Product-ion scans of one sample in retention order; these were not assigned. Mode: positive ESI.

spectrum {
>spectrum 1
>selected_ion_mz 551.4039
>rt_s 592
117.0897: 6, 123.1164: 6
153.0867: 5, 191.1441: 5
225.0204: 6, 298.3485: 44
299.3521: 15, 307.1905: 7
429.2972: 5, 435.9146: 6
529.0004: 7, 541.5261: 5
548.6102: 26, 549.2483: 5
549.3448: 5, 549.5055: 6
549.6160: 21, 551.4026: 100
}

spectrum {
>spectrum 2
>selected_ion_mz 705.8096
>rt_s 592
101.0907: 5, 233.1733: 5
293.1946: 4, 351.2279: 7
367.1891: 5, 434.2670: 6
577.0196: 4, 628.4321: 6
687.4660: 5, 687.7335: 4
702.1303: 4, 702.4899: 8
702.9759: 4, 703.3442: 5
703.5154: 100, 704.0192: 97
704.1588: 6, 705.8193: 28
}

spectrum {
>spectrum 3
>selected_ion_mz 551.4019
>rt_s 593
145.1093: 3, 172.9844: 3
231.1384: 3, 296.3335: 7
298.3478: 23, 299.3507: 11
337.1667: 5, 381.1878: 3
429.7197: 4, 461.0591: 3
525.6870: 3, 548.0576: 5
548.3641: 3, 548.6071: 13
549.2274: 4, 549.2593: 8
549.6114: 12, 551.4021: 100
}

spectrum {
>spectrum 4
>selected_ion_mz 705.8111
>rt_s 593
79.0637: 4, 195.1506: 4
267.1761: 4, 286.8476: 4
286.8831: 5, 371.2420: 7
503.3259: 5, 537.7971: 5
584.7193: 4, 686.8127: 5
702.4879: 6, 702.5225: 4
702.9897: 12, 703.4258: 5
703.5145: 100, 703.8257: 4
704.0200: 54, 705.8056: 26
}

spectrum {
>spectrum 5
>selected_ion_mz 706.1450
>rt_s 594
81.0277: 6, 157.1026: 4
215.1381: 5, 228.8152: 4
273.1875: 7, 281.1275: 6
371.2344: 5, 527.0256: 4
537.3129: 6, 687.1556: 4
698.4731: 4, 702.4925: 8
702.7442: 5, 702.9976: 17
703.5147: 100, 704.0162: 62
704.5213: 54, 706.1483: 60
}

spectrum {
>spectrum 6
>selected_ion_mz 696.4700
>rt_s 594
81.0304: 13, 156.0963: 11
200.1143: 26, 206.1337: 11
209.1321: 12, 228.1433: 10
243.1646: 12, 247.1596: 21
311.2863: 15, 341.2231: 14
466.3112: 11, 550.9523: 11
621.4484: 10, 693.3749: 11
693.4658: 11, 693.5827: 11
694.4730: 22, 696.4720: 100
}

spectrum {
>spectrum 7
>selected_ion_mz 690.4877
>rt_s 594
87.0433: 7, 175.1288: 8
195.8029: 5, 253.8322: 5
257.1555: 8, 258.1581: 5
272.1794: 5, 365.7252: 6
387.2357: 6, 686.8061: 52
687.1336: 84, 687.4686: 100
687.8062: 41, 687.9758: 11
688.1473: 12, 688.5273: 5
688.9528: 5, 690.4946: 33
}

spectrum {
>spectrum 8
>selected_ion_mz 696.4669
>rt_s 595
81.0306: 11, 99.0791: 15
117.0915: 19, 175.1261: 16
233.1804: 12, 272.1800: 17
277.8512: 10, 292.2950: 17
293.1934: 12, 349.0520: 15
389.2697: 14, 409.2710: 14
641.4235: 11, 669.9509: 12
693.4769: 14, 693.5398: 11
694.4633: 20, 696.4666: 100
}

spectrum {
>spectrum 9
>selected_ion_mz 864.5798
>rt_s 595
81.0572: 11, 309.2816: 10
324.2661: 10, 677.0970: 10
693.5369: 10, 755.0460: 14
780.5312: 13, 781.5303: 12
827.2460: 12, 835.0630: 11
837.2893: 10, 840.0698: 14
861.1185: 13, 861.5688: 63
862.0698: 58, 862.5812: 50
863.0720: 32, 864.5733: 100
}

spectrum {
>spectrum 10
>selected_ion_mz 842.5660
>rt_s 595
270.2173: 6, 283.2848: 6
399.3385: 7, 547.4027: 7
737.4563: 7, 803.2831: 6
810.5516: 8, 833.5720: 6
834.1186: 7, 836.6255: 7
838.5447: 7, 838.6209: 6
839.0618: 11, 839.5640: 73
840.0679: 42, 840.5649: 36
840.9125: 13, 842.5641: 100
}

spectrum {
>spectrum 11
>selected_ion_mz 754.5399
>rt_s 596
117.0951: 28, 151.1137: 27
215.1501: 27, 273.1889: 48
346.2362: 28, 557.4645: 27
603.4064: 28, 621.4223: 32
627.3843: 25, 658.3795: 31
687.1721: 44, 731.4515: 27
737.4891: 28, 750.8270: 52
752.0633: 32, 752.1625: 28
752.5092: 66, 753.0079: 100
}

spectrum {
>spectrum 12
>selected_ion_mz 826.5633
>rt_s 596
117.9556: 9, 137.0599: 10
258.1582: 8, 283.2751: 13
309.2766: 8, 532.9246: 8
785.4553: 9, 791.4828: 8
795.5322: 14, 808.1964: 9
822.2302: 14, 822.5675: 100
822.9089: 72, 823.0148: 15
823.2319: 47, 823.4210: 13
823.5738: 12, 824.5910: 14
}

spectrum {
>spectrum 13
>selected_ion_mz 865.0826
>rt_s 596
217.1095: 8, 298.1809: 7
391.2163: 7, 434.9598: 8
495.2053: 8, 570.7219: 7
657.1021: 7, 729.0155: 12
782.0356: 7, 826.4800: 7
829.5984: 7, 844.8477: 7
860.9332: 10, 861.5687: 43
862.0800: 100, 862.5767: 52
863.0793: 15, 865.0825: 35
}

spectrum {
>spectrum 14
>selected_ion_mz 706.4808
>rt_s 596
117.0917: 8, 197.0771: 6
233.1757: 8, 298.8293: 7
363.9207: 5, 448.5489: 6
642.4480: 5, 702.5543: 7
703.5145: 87, 703.5775: 7
703.7184: 9, 704.0195: 55
704.4346: 6, 704.5011: 30
704.7122: 10, 704.8193: 9
704.9743: 8, 706.4847: 100
}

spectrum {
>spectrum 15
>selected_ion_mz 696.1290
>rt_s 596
81.0342: 22, 82.0737: 16
137.1078: 18, 186.1275: 17
216.1324: 17, 252.2694: 19
271.1196: 17, 305.8763: 17
313.2101: 17, 324.8993: 17
533.3268: 20, 681.7975: 21
692.4829: 22, 693.4747: 21
693.5627: 21, 694.4668: 17
694.5157: 24, 696.1341: 100
}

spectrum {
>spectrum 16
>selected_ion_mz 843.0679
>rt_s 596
283.2600: 12, 310.2851: 8
691.6638: 7, 716.0096: 7
787.5049: 8, 791.5593: 9
797.0619: 7, 797.8232: 8
818.4669: 8, 839.0541: 8
839.5644: 54, 840.0603: 58
840.5754: 22, 840.8839: 10
841.0593: 29, 841.2390: 13
841.5358: 23, 843.0644: 100
}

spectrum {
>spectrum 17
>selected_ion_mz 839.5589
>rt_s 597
101.0730: 9, 195.0938: 11
222.9121: 8, 283.2641: 20
364.2383: 10, 537.1287: 9
603.7491: 8, 669.3742: 8
671.4963: 9, 758.9904: 11
826.3610: 10, 835.4611: 11
835.5562: 17, 836.0811: 9
837.0710: 10, 837.5862: 15
837.9315: 13, 839.5607: 100
}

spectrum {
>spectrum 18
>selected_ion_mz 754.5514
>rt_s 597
99.0580: 5, 217.1264: 5
247.8313: 5, 249.1568: 5
325.3241: 5, 363.9137: 5
532.0275: 5, 668.9401: 5
723.9996: 6, 740.0190: 5
750.8638: 5, 751.5045: 9
752.0669: 8, 752.4173: 7
752.5200: 13, 752.5860: 11
753.0150: 18, 754.5504: 100
}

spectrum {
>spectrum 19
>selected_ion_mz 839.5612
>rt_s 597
174.1141: 7, 267.1623: 12
268.3297: 6, 309.2769: 14
583.6407: 8, 604.8726: 7
712.5245: 7, 761.0388: 12
768.0204: 8, 796.5452: 8
823.1820: 7, 835.5648: 13
836.0641: 12, 836.5666: 17
837.5836: 7, 837.6379: 10
837.6797: 13, 839.5672: 100
}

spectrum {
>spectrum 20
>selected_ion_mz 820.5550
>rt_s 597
283.2661: 9, 325.8958: 13
342.1638: 10, 463.2297: 9
605.4009: 9, 636.8546: 10
710.8106: 13, 748.0400: 12
792.0510: 8, 800.9980: 9
816.5446: 9, 817.0961: 15
817.5463: 100, 818.0462: 65
818.1255: 12, 818.1945: 8
818.5445: 44, 820.5524: 79
}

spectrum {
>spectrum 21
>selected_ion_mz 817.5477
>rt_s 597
247.8373: 10, 283.2611: 15
323.0332: 9, 369.9302: 13
458.8025: 9, 706.1720: 9
753.2762: 12, 755.0543: 10
775.1725: 9, 782.5203: 17
786.5872: 10, 813.5412: 11
813.6680: 14, 814.0494: 10
815.0891: 16, 815.5217: 16
816.0369: 14, 817.5428: 100
}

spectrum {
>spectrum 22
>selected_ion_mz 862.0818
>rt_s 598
235.0947: 61, 331.2201: 65
426.2448: 76, 616.3705: 61
624.9462: 61, 631.1152: 65
719.5357: 63, 771.4889: 71
779.4984: 59, 782.5222: 80
792.5189: 63, 829.0558: 59
857.8808: 73, 858.5600: 94
858.6443: 100, 859.3267: 69
859.5131: 78, 860.5441: 69
}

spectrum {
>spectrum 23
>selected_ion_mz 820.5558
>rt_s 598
161.0496: 6, 283.2643: 10
309.2815: 15, 605.3674: 6
609.7477: 5, 621.4549: 9
686.4622: 5, 736.4831: 8
737.9347: 9, 781.1370: 6
783.5338: 6, 817.2222: 8
817.5446: 100, 817.9153: 6
818.0556: 69, 818.5484: 65
818.6283: 8, 820.5504: 86
}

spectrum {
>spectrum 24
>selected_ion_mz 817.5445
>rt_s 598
228.8142: 8, 243.0918: 7
247.8258: 10, 283.2563: 13
298.2896: 8, 309.2764: 12
339.3433: 10, 438.7960: 8
487.3178: 9, 525.8353: 7
719.4736: 7, 730.4865: 8
757.8908: 8, 783.5513: 10
813.5123: 10, 813.5854: 7
815.0441: 23, 817.5485: 100
}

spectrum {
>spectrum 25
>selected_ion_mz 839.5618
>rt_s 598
149.1272: 6, 235.0692: 8
309.2786: 8, 561.2899: 9
563.0374: 7, 584.3146: 7
661.7419: 8, 709.5074: 7
734.7339: 6, 754.5599: 7
776.4961: 7, 804.5311: 8
806.1274: 8, 822.9045: 12
835.5500: 9, 836.0776: 9
837.5859: 17, 839.5609: 100
}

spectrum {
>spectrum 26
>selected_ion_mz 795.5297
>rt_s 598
283.1347: 57, 283.2682: 80
377.2529: 72, 407.2898: 63
433.2638: 55, 435.3282: 100
454.9733: 60, 498.9995: 53
603.7422: 52, 656.4620: 53
758.5259: 67, 791.5399: 83
792.0376: 98, 792.0843: 75
792.5516: 82, 793.0291: 63
793.5438: 70, 793.6193: 87
}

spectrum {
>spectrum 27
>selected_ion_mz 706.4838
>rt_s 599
117.0904: 3, 239.2237: 2
322.2172: 3, 351.7726: 2
372.2769: 2, 512.6871: 2
531.3525: 3, 645.9055: 2
698.5016: 3, 702.7343: 4
702.9935: 7, 703.3671: 3
703.5174: 22, 703.9839: 13
704.0131: 12, 704.5158: 13
704.8355: 2, 706.4830: 100
}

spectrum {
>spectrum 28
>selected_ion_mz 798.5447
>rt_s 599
197.0822: 9, 199.1358: 7
267.1710: 9, 283.2641: 12
309.2830: 7, 648.3856: 8
758.8222: 7, 769.8997: 7
794.5612: 12, 795.0624: 9
795.1258: 9, 795.5333: 97
795.6229: 14, 796.0341: 86
796.5341: 83, 796.7971: 27
796.8818: 9, 798.5472: 100
}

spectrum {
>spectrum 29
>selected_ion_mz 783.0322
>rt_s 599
309.2692: 23, 311.8897: 9
349.2336: 9, 526.7051: 10
532.3772: 12, 569.7253: 10
748.0212: 9, 748.0668: 9
768.9944: 9, 779.4416: 9
779.5221: 11, 779.5690: 11
779.6190: 10, 780.0337: 13
781.0011: 16, 781.4207: 9
781.5202: 27, 783.0256: 100
}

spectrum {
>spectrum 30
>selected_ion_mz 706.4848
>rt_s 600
117.0906: 4, 166.1317: 3
186.1283: 3, 215.1399: 4
217.1052: 3, 247.8299: 3
281.1344: 3, 302.2099: 3
538.6784: 3, 642.4306: 3
664.4548: 3, 703.3579: 4
703.5108: 16, 704.0197: 14
704.3532: 3, 704.5059: 7
704.6741: 3, 706.4830: 100
}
